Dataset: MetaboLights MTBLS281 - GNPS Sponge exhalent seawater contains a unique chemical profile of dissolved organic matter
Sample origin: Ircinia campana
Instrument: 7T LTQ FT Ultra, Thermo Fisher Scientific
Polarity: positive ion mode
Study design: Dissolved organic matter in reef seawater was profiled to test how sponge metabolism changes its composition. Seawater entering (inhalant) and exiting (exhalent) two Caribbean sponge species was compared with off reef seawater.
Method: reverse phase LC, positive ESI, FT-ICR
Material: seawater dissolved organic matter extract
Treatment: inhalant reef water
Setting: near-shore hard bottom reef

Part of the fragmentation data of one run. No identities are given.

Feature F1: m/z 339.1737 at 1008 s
279.2415	2
293.0896	4
296.0782	3
297.1333	3
303.1046	4
309.1382	10
310.0263	2
321.1045	26
322.1117	2
323.2455	5
324.1913	100
325.1862	23

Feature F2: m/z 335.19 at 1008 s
149.0524	2
207.0548	3
213.1136	2
219.1592	3
247.1598	2
249.2360	2
253.1686	3
257.1595	2
263.1515	3
271.0592	6
272.9784	5
275.1228	6
281.2497	3
289.0894	23
290.1347	3
293.1747	2
299.0703	22
303.1505	2
307.2548	4
317.1169	100
318.1980	4

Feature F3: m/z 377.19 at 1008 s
212.1561	2
213.1217	3
263.1789	2
264.1728	3
305.1899	2
313.0166	5
317.1108	4
330.0103	3
331.0944	12
332.0945	5
333.1747	5
340.2565	2
341.0511	12
345.1149	3
347.1877	4
349.1356	3
358.2644	22
359.1096	100
360.0483	16

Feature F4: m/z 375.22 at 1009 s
151.0161	2
174.9649	2
211.1841	3
229.1747	6
231.0781	2
233.2104	5
247.0361	4
248.0665	5
255.2005	2
283.0477	2
295.1779	2
299.2658	3
303.3376	3
311.2104	8
313.2320	6
315.3538	3
317.0172	2
321.2461	4
328.3435	2
329.1568	20
330.1523	4
331.3573	4
333.1590	3
339.1705	22
345.0801	3
356.2909	8
357.1252	100
357.9445	7

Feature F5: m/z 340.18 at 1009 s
104.9701	2
294.1829	2
296.2170	3
309.1189	7
310.1287	4
322.1487	10
323.1393	12
324.1692	100
325.1978	35
326.1362	6

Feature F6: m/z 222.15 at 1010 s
88.0974	11
129.9239	9
145.9786	3
148.0288	18
149.0246	4
150.0909	2
162.0650	5
163.0755	3
164.0422	3
166.1200	4
175.0371	2
176.1224	24
177.0740	6
178.2037	12
180.0446	13
180.9753	10
190.0404	8
191.9338	9
194.1479	18
201.1549	3
203.0923	6
204.0392	100
205.0912	5
207.0099	5

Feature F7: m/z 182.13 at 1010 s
94.0653	3
94.9178	5
95.9430	7
106.9713	4
107.9982	16
120.0574	3
121.9974	9
123.0301	4
124.0323	7
125.0080	3
126.1363	3
135.0429	7
136.0206	85
138.0550	8
138.9917	3
140.1093	15
145.9909	13
154.1656	5
164.0146	100

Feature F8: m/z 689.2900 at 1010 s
247.0308	4
391.0803	4
433.1360	4
471.0929	6
506.0292	4
508.4017	5
510.4871	8
514.2496	4
557.7552	13
567.3055	7
573.1835	5
581.3078	7
589.1436	3
606.2736	9
607.2061	9
615.2224	4
625.1788	9
630.3916	4
641.0764	8
643.0660	11
644.7557	10
653.1547	26
654.3869	16
659.3893	19
661.3702	5
670.2057	23
671.2422	100
672.1871	8

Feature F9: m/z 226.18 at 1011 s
118.1205	2
120.0727	2
133.9502	2
134.9899	4
163.8395	3
166.1217	21
166.8705	5
170.1298	4
180.0192	12
181.0416	15
183.0198	3
184.0170	7
184.9633	11
191.1225	2
193.9978	11
196.2517	2
197.0893	3
198.0817	24
208.0508	100
209.0228	17
209.9973	6
210.9930	6

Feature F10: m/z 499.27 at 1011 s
236.9744	3
275.1588	3
331.3283	6
353.3165	3
359.3060	24
372.0240	2
399.2913	4
407.4407	2
421.0083	7
435.2348	2
437.1036	4
439.1838	4
445.2067	5
451.0680	3
453.0741	11
454.2355	3
455.1829	6
463.2126	24
464.3372	2
469.2483	3
470.9676	3
481.0719	100
481.7080	3
482.2966	2

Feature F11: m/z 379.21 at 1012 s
247.2444	3
251.0669	4
291.1314	3
299.1269	4
315.2152	5
318.7253	4
324.9711	4
331.2942	3
333.1499	14
334.1347	5
335.2765	6
337.1643	2
343.1582	16
344.0919	3
349.1724	5
351.1556	7
360.0674	4
361.0938	100
361.9774	6

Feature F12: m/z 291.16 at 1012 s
148.9114	2
151.0051	2
173.0678	2
175.1116	2
187.1852	2
197.1411	3
199.1703	3
203.0234	3
211.0169	3
217.1238	5
227.2590	4
229.2467	4
231.0849	9
233.0652	3
235.1165	3
243.1702	2
245.0824	19
246.0990	4
247.0670	6
249.0482	6
255.1180	11
258.9772	4
263.0780	9
273.0381	100
274.0575	5

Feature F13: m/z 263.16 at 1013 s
133.0625	2
135.1650	3
137.0122	2
147.0157	3
148.8711	3
159.1307	4
161.0304	5
163.0000	3
173.1660	3
179.0876	5
185.1649	8
189.1124	6
199.2293	8
201.1667	4
203.1920	13
205.0741	2
207.0110	11
217.0828	19
219.0450	5
221.1044	8
222.0110	2
227.1844	12
231.1670	5
233.1785	3
234.1080	4
235.0850	9
245.0560	100
246.1665	2

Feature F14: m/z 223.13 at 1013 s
84.9527	11
107.1114	5
109.1379	34
121.0860	3
127.0270	16
135.1732	4
139.0219	41
149.0157	14
151.0572	5
159.1497	6
161.1646	4
163.0414	31
164.0426	6
165.0796	12
172.1446	4
177.0069	43
177.9048	4
179.1966	11
181.0848	14
182.0340	8
187.2032	7
193.1015	3
195.0805	25
204.0151	5
205.0850	100
206.0821	4
207.0763	5
208.1957	6

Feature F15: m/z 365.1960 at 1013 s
169.1645	3
231.0647	3
237.0907	2
248.8877	2
255.2087	3
283.1278	5
289.1027	2
301.1266	8
301.9968	2
305.2990	12
311.2881	2
319.1125	14
320.1044	5
321.0946	11
323.2425	4
329.1653	16
330.0348	2
337.0234	6
346.1975	11
347.0974	100
348.0478	6

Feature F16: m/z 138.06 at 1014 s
69.0594	4
82.0818	22
83.1200	2
93.9805	5
95.9520	100
96.8652	19
110.0586	37
119.9561	31
120.9040	25

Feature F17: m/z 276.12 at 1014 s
135.1279	2
161.1128	3
172.8686	2
174.1118	4
186.1376	2
188.1362	7
194.1245	2
195.1160	2
202.1133	4
211.0127	6
212.2303	3
215.9834	8
218.9587	4
220.1067	3
230.0894	23
231.2774	2
232.2202	9
232.9717	5
234.0726	9
239.1453	3
239.9983	4
247.1685	4
248.2055	9
257.1470	8
258.0665	100
259.1607	12
267.2988	3

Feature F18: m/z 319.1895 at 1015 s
181.1884	2
191.1656	2
199.1250	2
203.1563	3
221.1420	3
227.0307	6
228.9485	3
231.0372	3
243.0837	2
255.0610	5
257.1715	4
259.1454	7
261.2448	3
263.1303	3
271.1501	2
273.1439	16
274.3270	2
275.1065	3
277.2205	3
283.1539	12
289.2747	2
291.2552	5
301.1028	100
302.0557	3

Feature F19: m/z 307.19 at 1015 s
165.1449	2
180.0096	2
190.9989	3
209.1688	2
211.1551	3
217.2225	2
219.1539	3
221.2156	2
231.0748	3
233.1605	5
242.9692	4
245.0500	2
247.1033	10
249.0893	9
251.2270	4
260.2382	3
261.1149	15
262.1476	3
263.1568	8
265.1953	5
271.1491	15
277.1436	2
279.2319	6
286.7412	2
288.0872	4
289.1239	100
289.9988	6

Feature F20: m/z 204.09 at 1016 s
125.9439	51
138.0125	14
144.1452	4
158.0379	3
162.0875	4
167.9217	35
176.1216	5
185.9906	100
189.0066	5

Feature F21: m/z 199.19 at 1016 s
70.0007	4
80.9560	6
81.9688	6
83.0453	5
86.9091	4
93.9066	5
95.0377	4
96.9471	9
98.0823	4
98.9257	7
108.0195	7
111.0551	8
111.9925	6
115.0490	4
121.1142	9
125.1283	5
138.8711	7
143.0692	8
153.0520	16
154.1353	3
157.0049	14
157.9758	8
163.1960	7
171.0563	30
175.9772	4
181.0307	100
182.1221	6
183.8350	4

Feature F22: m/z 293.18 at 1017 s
177.1390	3
205.1205	7
215.1183	4
219.1393	14
220.0827	8
221.1181	3
229.1339	7
231.1714	3
233.1184	9
235.1685	3
237.0206	3
239.2851	3
247.0677	16
248.0803	7
249.2587	6
251.2011	5
257.0561	12
260.9575	3
263.1083	3
265.1051	8
274.0537	2
275.0925	100
276.1271	6

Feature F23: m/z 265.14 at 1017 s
159.1187	2
176.9037	4
187.0977	5
190.9850	4
195.2406	2
201.1557	6
203.1628	3
205.0597	14
219.0770	11
220.0985	3
221.1545	5
223.1819	4
229.2487	9
237.0189	6
247.0827	100
248.1033	6

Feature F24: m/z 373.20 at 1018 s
259.1457	2
271.2111	3
286.9779	2
295.2234	3
299.2039	2
301.0746	5
309.1621	6
311.3210	3
313.2370	5
317.3938	2
319.2120	3
327.1953	16
328.1221	3
337.1521	19
341.2912	4
343.0252	5
345.0575	3
354.2341	12
355.1263	100
356.2673	9

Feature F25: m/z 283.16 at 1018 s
125.0490	2
134.1422	2
171.1666	2
177.1301	3
195.0261	4
199.0656	2
205.0052	30
207.2500	3
209.0928	4
211.0304	4
219.1360	3
221.2245	3
223.0854	70
225.1518	5
237.0547	15
238.0635	5
239.1309	5
241.2594	5
247.0998	17
253.2056	4
255.2609	9
265.0212	100
266.1688	7

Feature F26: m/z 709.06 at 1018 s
326.0572	8
349.3683	6
373.1834	7
393.2028	7
415.0224	5
442.1605	6
463.0869	6
469.9783	9
565.2275	11
567.2621	11
575.2916	11
581.4299	5
627.0704	9
629.1950	8
645.1873	9
647.4545	5
649.2288	8
655.2731	8
664.3101	14
665.2343	18
672.1002	8
672.6449	10
673.2704	13
679.3441	11
680.8330	5
690.2957	24
691.1835	100
691.9310	9

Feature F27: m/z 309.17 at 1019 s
163.2118	3
179.1471	2
184.7997	3
195.0988	3
203.0244	3
206.9306	2
229.1623	3
231.1978	4
235.2514	4
239.1616	2
245.1935	3
247.1857	4
248.0604	2
249.1241	8
251.2933	5
255.2805	2
261.0743	2
263.0368	16
264.2161	4
265.0503	5
267.0963	5
273.1588	18
274.1595	2
277.0323	4
281.0555	11
290.1721	7
291.1056	100
292.0894	8

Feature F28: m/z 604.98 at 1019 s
259.1270	4
356.2787	4
367.0361	5
368.4087	4
407.0372	5
459.1888	7
507.8621	4
514.3179	6
524.1195	5
531.2361	4
541.3027	9
542.3867	8
545.2754	5
549.2633	5
551.0087	6
558.2271	7
559.1750	14
560.4189	5
561.1002	16
568.2095	15
569.0014	17
569.5665	4
573.2717	8
574.1486	7
575.2311	4
586.1671	59
587.0980	100
587.9630	8

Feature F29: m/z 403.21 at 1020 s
225.2603	3
233.2392	4
276.2844	2
297.3502	6
299.1449	3
323.3504	2
325.2914	4
327.2618	2
329.0688	3
339.2227	5
341.2180	5
343.1935	5
345.1121	3
357.2541	19
357.9821	8
359.1662	10
360.1328	2
367.2339	19
371.1956	10
373.3893	2
384.3444	6
385.1338	100
385.9600	7

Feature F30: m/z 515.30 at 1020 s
267.2543	2
321.2298	2
325.1108	4
331.3176	4
383.3151	2
387.2637	8
395.1927	3
413.0454	2
419.2423	3
433.0490	7
435.0551	3
435.8543	4
441.3947	4
443.2162	2
451.3007	3
452.1241	2
453.3045	5
460.9681	3
467.2594	2
468.8034	2
470.0198	4
471.3093	6
479.1641	23
480.0323	3
485.1898	4
497.2036	100
497.9207	11

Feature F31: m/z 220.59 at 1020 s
135.9734	5
137.1166	7
149.8589	6
159.1409	4
160.0175	6
161.1107	19
161.9889	11
162.9478	9
164.1388	4
165.1304	6
174.0632	27
175.0344	27
176.0655	11
177.1602	13
177.9989	30
179.0315	24
179.9619	4
185.0502	4
188.8990	7
190.0600	5
191.1616	5
192.0225	22
193.0501	28
200.0827	4
202.0568	94
203.0669	100
204.0296	25
206.1799	7

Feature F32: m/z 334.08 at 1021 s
200.8353	4
207.2078	6
218.7717	4
259.0807	5
260.2761	5
269.0984	8
270.2128	8
271.0701	9
272.1139	8
273.1927	17
274.0953	8
275.2698	6
276.0967	5
277.0016	4
287.1427	22
288.0319	21
289.1252	26
290.2201	8
291.0738	5
297.0930	18
298.2866	10
302.0166	13
303.1235	18
305.0898	13
306.0041	11
315.2177	100
316.1170	92
317.1901	30

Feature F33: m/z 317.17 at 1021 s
201.1513	2
213.1717	2
217.0268	5
221.0807	2
229.1935	3
237.2426	2
243.0745	3
253.1749	4
257.1068	9
259.0221	2
260.9712	3
263.0071	3
271.2609	20
273.2487	5
274.9287	7
281.1586	11
285.2807	2
287.0352	3
289.1730	8
299.1116	100
300.2637	3

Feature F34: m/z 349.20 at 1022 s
205.1547	3
221.1850	5
243.0509	2
249.1129	2
259.0386	4
261.1750	2
265.2632	2
271.1676	3
276.1530	2
281.2949	2
285.1402	6
287.0313	4
289.2071	8
295.2043	4
303.0622	13
304.1859	2
305.2908	4
307.1706	2
313.1545	20
319.1260	3
321.2984	2
330.3447	6
331.1260	100
332.1278	7

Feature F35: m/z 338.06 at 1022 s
193.0668	46
210.1122	77
211.1418	46
221.0331	5
235.1385	5
236.2247	8
263.0030	4
275.0968	8
277.1385	4
277.9530	8
278.9847	4
291.1532	11
292.1850	13
293.2027	25
296.1255	8
301.1214	22
302.0753	13
306.1878	4
307.1445	4
308.0351	4
310.1704	6
311.1976	4
319.1634	70
320.1106	100
321.1252	56
322.0249	4
323.2029	5
324.1657	68

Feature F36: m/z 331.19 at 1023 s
123.0018	2
173.1207	2
203.1272	2
225.2156	3
229.1953	3
233.1243	6
234.2633	4
249.2063	2
253.1839	3
255.1608	2
257.1095	3
267.2398	6
269.2029	5
271.0208	5
277.0407	4
285.1281	16
287.1232	4
289.1342	4
295.1913	12
301.0746	4
303.2341	7
313.0741	100
314.1351	2

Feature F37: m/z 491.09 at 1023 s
271.1130	2
327.2361	2
345.1370	2
427.2505	9
430.9338	2
432.2773	3
433.2694	2
437.1518	3
444.0474	2
445.0797	10
446.2232	3
446.9963	2
455.0892	14
463.0821	2
471.7746	2
472.2801	32
473.0582	100
474.1415	3

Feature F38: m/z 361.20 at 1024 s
215.1342	3
225.0973	3
239.2316	3
257.0474	2
269.1417	3
283.0510	4
297.0989	5
299.1108	2
301.1542	7
303.1833	4
307.1410	5
315.1016	19
316.0333	2
317.2349	7
325.0779	17
326.1427	2
328.9662	2
331.0951	7
333.1872	4
342.2017	5
343.0627	100
344.0107	5

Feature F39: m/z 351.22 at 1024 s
233.1665	3
245.1889	2
247.2490	2
265.2886	2
267.0448	2
271.3112	2
273.2771	3
287.2210	5
291.2014	9
293.0172	3
297.1828	6
303.0214	2
305.1218	18
306.1848	5
307.2359	4
315.1478	16
323.1581	4
333.0258	100
334.1213	8

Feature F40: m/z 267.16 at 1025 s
123.0766	6
147.0545	4
170.9704	4
179.0123	21
185.1431	3
189.0600	3
195.0171	3
203.1327	4
207.0871	7
208.9939	2
211.0352	3
213.0895	5
221.1414	7
223.2618	3
225.0794	3
231.1340	35
235.0893	11
239.1264	4
249.0405	100
250.0465	5

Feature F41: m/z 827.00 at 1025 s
337.1348	7
413.2522	7
465.0698	14
468.9205	8
511.9830	11
515.3802	10
524.3884	9
615.3027	9
642.6851	18
656.4758	9
665.0687	40
715.3421	5
727.9199	5
762.4605	14
764.1891	11
768.0911	5
773.2526	8
774.3643	4
780.9831	15
782.2629	9
783.5324	4
791.1978	15
795.3012	11
796.9657	5
797.6404	7
798.9553	6
808.2371	100
809.1401	60

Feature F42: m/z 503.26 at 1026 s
303.1146	3
335.1575	3
375.0283	8
376.2289	3
389.3809	3
399.4603	4
413.2734	3
420.4286	2
423.1561	2
425.1526	3
431.3946	4
438.9945	6
440.2409	6
441.2043	6
449.1615	8
455.1894	5
457.0964	21
458.1102	10
459.1724	5
461.2355	2
467.1292	28
472.8408	5
475.3087	3
484.2537	3
485.1721	100
485.9414	8
486.4506	3
494.0153	4

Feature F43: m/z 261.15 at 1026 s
98.8831	3
137.0594	4
147.0426	3
159.1833	3
161.1624	2
163.1368	3
187.2110	4
190.9433	2
197.0928	5
199.0952	4
201.1749	15
202.0128	2
203.2128	4
205.1032	10
215.1331	26
215.9343	3
217.1307	7
218.1467	2
219.0742	23
219.9587	3
225.0748	9
233.1856	12
243.0914	100
243.9633	6
246.0033	3

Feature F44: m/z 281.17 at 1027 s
203.1350	4
207.0226	3
217.1289	4
221.0813	9
223.0700	6
233.1182	2
235.0230	19
237.1407	5
238.2218	2
239.2310	4
245.0806	11
249.2497	2
251.0812	4
253.0898	10
263.0580	100
264.0161	6

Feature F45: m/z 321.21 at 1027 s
191.1307	3
215.2552	2
217.2670	2
219.1959	2
229.1136	4
232.9496	3
237.0668	2
243.0493	3
257.2029	8
261.0290	8
263.0580	6
265.1432	2
273.2160	2
275.1476	12
276.3183	3
277.1344	6
279.1338	4
285.2444	20
289.1048	5
291.1593	3
292.9919	6
303.1212	100
304.1019	9
312.1884	3

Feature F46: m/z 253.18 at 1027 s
123.0414	3
125.0690	5
166.9400	10
183.0268	3
189.0924	4
192.1276	2
193.0074	9
194.0135	3
197.0701	8
207.1247	11
208.0870	2
208.9451	5
211.0586	7
225.1048	10
235.0714	100
236.0241	8

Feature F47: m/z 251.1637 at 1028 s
138.9865	2
150.9487	3
163.0099	2
173.0195	3
176.9109	4
187.1245	5
189.0482	6
191.0145	8
193.0777	30
195.0794	3
205.1218	14
207.1736	4
209.0150	5
215.1977	13
221.2601	3
222.9836	6
233.1020	100

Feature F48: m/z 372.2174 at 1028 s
252.0992	4
269.9960	2
280.1660	3
290.2477	2
307.8361	2
308.9454	3
312.3009	3
318.2476	5
325.0260	2
326.1827	6
327.0976	5
329.1931	3
335.2127	2
336.1214	39
337.1605	4
340.0855	2
353.1803	8
354.1799	100
355.0243	19

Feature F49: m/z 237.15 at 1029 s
121.0808	2
134.9951	4
149.0276	2
152.9861	3
162.9749	2
167.0297	4
173.1023	4
177.0638	14
177.9683	2
181.2191	4
191.1326	13
193.9265	2
195.0683	11
201.2158	12
207.0855	4
209.1658	11
219.0982	100
220.1172	4

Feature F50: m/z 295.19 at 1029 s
106.9157	5
159.0578	8
172.9730	3
189.2299	2
195.0431	3
196.9499	3
199.1960	3
209.0383	4
221.1616	2
231.0612	4
232.2657	4
235.1821	7
236.1753	4
236.9588	3
246.9116	3
249.0569	18
250.1645	2
251.0639	6
253.0960	5
254.3008	3
259.0483	17
263.0177	3
264.9904	5
267.0500	5
276.2885	8
277.0499	100
278.0817	5
280.2555	3

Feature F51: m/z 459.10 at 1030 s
149.0786	5
200.8389	4
249.2095	7
251.2063	5
259.1385	5
277.1821	5
295.3353	15
296.2025	14
313.1495	14
331.2389	4
371.0495	5
376.6657	4
377.2983	5
395.2430	13
396.1970	10
397.2943	14
399.1584	6
401.2031	4
405.2322	11
411.3992	4
412.2726	6
413.1790	27
414.0900	6
422.2288	15
423.2383	27
429.0372	4
440.1639	55
441.1866	100
